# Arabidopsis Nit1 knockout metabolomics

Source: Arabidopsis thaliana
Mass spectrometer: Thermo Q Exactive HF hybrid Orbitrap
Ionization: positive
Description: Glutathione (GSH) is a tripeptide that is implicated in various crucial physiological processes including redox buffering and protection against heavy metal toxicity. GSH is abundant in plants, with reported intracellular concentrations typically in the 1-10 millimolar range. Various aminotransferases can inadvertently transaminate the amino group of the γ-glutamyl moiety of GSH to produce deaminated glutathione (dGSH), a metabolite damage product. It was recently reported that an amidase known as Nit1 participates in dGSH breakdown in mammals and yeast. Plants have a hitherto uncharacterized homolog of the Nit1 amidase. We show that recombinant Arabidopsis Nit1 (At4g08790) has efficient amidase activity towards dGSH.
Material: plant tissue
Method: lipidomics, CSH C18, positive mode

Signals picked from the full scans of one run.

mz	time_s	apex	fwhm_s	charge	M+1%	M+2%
201.639	261	4.7e5	2	-	-	-
184.629	262	3.3e6	3	-	-	-
597.488	262	2.6e6	3	1	38	-
184.874	262	2.2e6	3	-	-	-
184.880	262	1.4e6	3	-	-	-
774.565	262	5.9e5	2	-	-	-
185.125	262	5.6e5	3	-	-	-
641.515	262	3.0e6	3	1	50	13
825.614	262	5.7e5	1	-	-	-
245.658	262	3.6e5	2	-	-	-
185.130	262	3.2e5	3	-	-	-
214.101	263	9.1e5	3	-	-	-
462.147	263	5.3e5	4	-	-	-
195.158	263	3.9e5	3	-	-	-
716.569	263	3.5e6	2	1	50	9
438.504	263	1.3e6	2	1	36	-
549.489	263	1.2e6	2	1	37	-
944.632	263	1.0e6	3	1	86	-
925.533	263	8.3e5	4	1	70	-
786.507	263	5.9e5	4	-	-	-
341.306	263	5.2e5	2	-	-	-
862.571	263	4.8e5	4	-	-	-
702.552	263	4.5e5	2	-	-	-
538.219	263	4.4e5	3	-	-	-
1011.682	263	4.3e5	3	-	-	-
1010.679	263	3.9e5	2	-	-	-
779.543	263	3.4e5	5	-	-	-
790.539	263	3.4e5	4	-	-	-
759.504	264	3.8e5	6	-	-	-
760.488	264	3.5e6	3	1	47	-
411.786	264	1.9e6	3	2	43	-
930.617	264	1.6e6	3	1	58	15
182.632	264	4.3e5	3	-	-	-
935.572	265	3.0e6	3	1	54	15
949.588	265	1.3e6	3	1	50	22
702.505	265	4.6e5	5	1	56	-
376.343	265	3.2e5	8	-	-	-
141.001	265	3.4e6	2	-	-	-
785.518	265	1.8e6	3	1	41	-
905.580	265	1.4e6	3	1	52	-
601.520	265	1.4e6	3	1	47	10
911.572	265	1.2e6	2	1	60	-
878.577	265	1.2e6	3	1	58	19
769.489	265	1.1e6	4	1	50	-
206.090	265	7.3e5	12	-	-	-
187.058	265	5.7e5	10	1	14	-
959.572	265	3.9e5	4	1	63	-
587.504	265	3.4e5	2	-	-	-
301.141	266	2.3e6	5	-	-	-
883.532	266	5.9e5	4	1	62	13
861.549	266	5.6e5	3	-	-	-
716.230	266	4.6e5	2	1	73	66
247.167	266	4.4e5	9	-	-	-
776.547	266	4.1e5	3	-	-	-
194.154	266	1.7e6	15	-	-	-
214.080	266	1.5e6	10	-	-	-
214.078	266	1.3e6	14	-	-	-
782.499	266	1.1e6	3	1	46	13
216.095	266	8.1e5	14	-	-	-
200.074	266	5.8e5	10	-	-	-
281.165	266	5.7e5	11	-	-	-
228.105	266	4.4e5	8	-	-	-
404.779	267	4.0e6	3	2	54	-
236.168	267	1.5e6	14	-	-	-
159.031	267	7.7e5	9	-	-	-
214.074	267	5.6e5	6	-	-	-
233.112	267	5.4e5	11	-	-	-
350.255	267	5.2e5	12	-	-	-
259.148	267	3.9e5	7	-	-	-
214.146	267	3.5e5	8	-	-	-
700.493	267	2.4e6	4	1	40	-
808.550	267	2.4e6	3	1	53	13
413.267	267	6.2e5	5	1	27	-
242.121	267	5.4e5	10	-	-	-
722.475	267	4.6e5	3	1	63	-
214.032	267	3.3e5	8	-	-	-
767.509	267	1.3e6	2	1	58	-
436.343	267	1.2e6	6	1	34	-
771.504	267	9.9e5	10	1	53	-
300.145	267	9.8e5	11	-	-	-
325.221	267	8.5e5	6	-	-	-
156.113	267	8.3e5	10	-	-	-
770.579	267	6.1e5	3	1	55	-
478.390	267	5.1e5	10	1	32	-
563.468	267	5.0e5	3	1	37	-
302.145	267	4.5e5	4	-	-	-
129.102	267	3.7e5	7	-	-	-
790.585	268	5.0e5	2	-	-	-
666.547	268	4.3e5	2	-	-	-
862.572	268	3.9e6	2	1	57	19
762.554	268	3.5e6	2	1	41	-
867.528	268	5.2e5	2	1	35	-
258.098	268	5.1e5	9	-	-	-
561.488	268	4.8e5	2	-	-	-
894.584	268	3.9e5	1	-	-	-
191.071	268	3.4e5	3	-	-	-
531.409	269	1.1e6	3	1	31	-
366.264	269	1.0e6	14	-	-	-
630.511	269	5.9e5	3	1	44	-
791.482	269	5.0e5	2	-	-	-
132.138	269	3.6e5	8	-	-	-
163.133	269	1.7e6	16	-	-	-
219.048	269	5.8e5	10	-	-	-
236.074	270	7.9e5	13	-	-	-
585.452	270	4.4e5	4	-	-	-
214.148	270	3.9e5	5	-	-	-
1048.722	270	3.5e5	3	-	-	-
788.547	270	1.1e6	5	1	65	-
599.505	270	9.0e5	5	1	43	-
785.470	270	4.0e5	4	-	-	-
698.500	270	3.3e5	2	-	-	-
881.523	271	4.1e6	2	1	57	18
143.873	271	1.8e6	3	-	-	-
591.500	271	1.4e6	3	-	-	-
970.647	271	1.4e6	3	1	55	-
191.138	271	1.2e6	3	-	-	-
214.102	271	1.2e6	3	-	-	-
143.877	271	1.0e6	3	-	-	-
791.556	271	9.8e5	3	-	-	-
191.383	271	9.2e5	3	-	-	-
903.490	271	8.8e5	2	1	67	48
715.511	271	5.7e5	7	-	-	-
906.618	271	5.6e5	3	1	63	-
191.389	271	5.5e5	3	-	-	-
417.240	271	5.0e5	2	-	-	-
467.278	271	4.4e5	3	-	-	-
786.506	271	2.7e6	5	1	58	13
191.133	271	2.1e6	3	-	-	-
150.027	271	2.0e6	14	-	-	-
784.557	271	1.8e6	3	-	-	-
424.794	271	1.2e6	3	2	61	-
726.507	271	1.2e6	5	-	-	-
834.624	271	1.1e6	3	1	64	-
144.124	271	7.4e5	3	-	-	-
159.011	271	7.2e5	16	-	-	-
812.581	271	6.0e5	3	-	-	-
304.209	271	5.1e5	3	-	-	-
186.876	271	5.0e5	3	-	-	-
144.128	271	4.6e5	3	-	-	-
626.537	271	4.4e5	2	-	-	-
919.559	271	3.9e5	4	-	-	-
951.584	271	3.4e5	5	-	-	-
186.881	271	3.3e5	3	-	-	-
491.278	271	3.2e5	2	-	-	-
397.347	271	3.7e6	3	1	32	-
144.175	271	4.6e5	11	-	-	-
476.410	272	9.3e5	2	-	-	-
806.578	272	8.8e5	3	-	-	-
646.426	272	4.4e5	3	2	95	-
171.149	272	4.2e5	11	-	-	-
878.577	272	2.3e6	3	1	50	-
861.551	272	1.2e6	2	-	-	-
774.564	272	1.1e6	2	-	-	-
909.500	272	6.8e5	2	-	-	-
429.373	272	5.7e5	4	-	-	-
747.602	272	5.7e5	3	1	46	-
191.071	272	3.3e5	3	-	-	-
688.492	273	3.9e6	3	1	43	11
771.570	273	3.5e6	3	1	18	-
601.519	273	2.9e6	3	1	42	-
337.274	273	2.9e6	3	1	20	-
563.468	273	1.6e6	2	-	-	-
192.388	273	6.1e5	3	-	-	-
751.536	273	5.8e5	3	-	-	-
403.771	273	4.2e5	5	-	-	-
417.337	273	3.8e5	2	-	-	-
806.535	273	3.7e5	4	-	-	-
385.347	273	1.8e6	2	-	-	-
309.243	273	1.7e6	3	-	-	-
938.593	273	9.5e5	2	-	-	-
386.350	273	8.3e5	2	-	-	-
192.142	273	7.6e5	3	-	-	-
571.472	273	2.5e6	3	1	32	-
192.137	274	1.4e6	4	-	-	-
311.259	274	1.3e6	4	-	-	-
192.393	274	4.6e5	3	-	-	-
750.865	274	3.0e6	2	-	-	-
189.637	274	2.7e6	3	-	-	-
189.642	274	1.7e6	3	-	-	-
125.000	274	1.2e6	5	-	-	-
757.939	274	9.7e5	2	-	-	-
189.888	274	4.0e5	2	-	-	-
233.154	276	2.9e6	3	-	-	-
574.491	276	2.0e6	2	-	-	-
233.161	276	1.7e6	4	-	-	-
233.405	276	1.6e6	3	-	-	-
809.849	277	1.5e6	2	-	-	-
573.488	277	3.5e6	3	-	-	-
786.531	277	1.9e6	1	-	-	-
782.189	277	1.4e6	2	-	-	-
937.587	278	3.5e6	3	1	69	-
304.213	278	2.3e6	4	-	-	-
891.564	278	1.2e6	2	-	-	-
892.568	278	1.1e6	1	-	-	-
750.565	278	1.3e6	3	-	-	-
783.640	279	3.3e6	2	-	-	-
826.596	279	1.6e6	2	-	-	-
413.802	279	1.3e6	2	2	26	-
809.807	279	1.1e6	1	-	-	-
570.510	279	2.4e6	3	1	43	-
